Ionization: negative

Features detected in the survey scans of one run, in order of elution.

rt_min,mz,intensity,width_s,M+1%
19.08,256.818,3.0e0,6,-
19.10,140.900,1.7e1,29,-
19.10,477.659,6.7e0,10,-
19.11,104.927,5.1e0,15,-
19.13,463.764,7.1e0,15,-
19.13,228.826,5.1e0,6,-
19.15,723.489,4.1e0,8,-
19.16,359.710,1.3e1,12,-
19.16,140.897,1.2e1,12,-
19.16,178.854,7.1e0,7,-
19.16,527.683,5.1e0,9,-
19.18,321.755,5.6e0,11,-
19.18,177.854,4.1e0,8,-
19.20,304.868,9.1e0,16,-
19.20,312.785,6.1e0,9,-
19.20,252.933,4.1e0,6,-
19.22,449.687,1.1e1,13,-
19.22,445.673,1.0e1,9,-
19.22,243.857,5.1e0,7,-
19.22,406.709,4.1e0,8,-
19.23,299.796,1.9e1,8,-
19.25,446.679,1.0e1,8,-
19.27,270.863,8.1e0,6,-
19.27,259.821,8.1e0,7,-
19.27,245.805,6.1e0,11,-
19.27,523.668,5.7e0,7,-
19.28,218.829,1.4e1,6,-
19.28,310.775,1.4e1,13,-
19.28,260.815,5.1e0,7,-
19.30,122.966,1.5e1,9,-
19.30,148.901,1.3e1,30,-
19.30,360.718,1.2e1,6,-
19.30,319.755,7.1e0,5,-
19.30,413.757,6.1e0,7,-
19.30,394.688,4.1e0,11,-
19.32,611.621,4.1e0,11,-
19.33,303.782,2.3e1,11,-
19.33,447.767,7.1e0,6,-
19.33,217.827,6.1e0,8,-
19.33,243.806,5.1e0,13,-
19.35,392.823,1.4e1,5,-
19.35,220.829,1.1e1,9,-
19.37,145.892,1.1e1,6,-
19.37,443.719,5.1e0,6,-
19.39,298.788,9.9e0,7,-
19.39,435.676,7.1e0,10,-
19.39,163.887,6.1e0,11,-
19.40,247.933,2.5e1,6,-
19.40,480.671,7.3e0,5,-
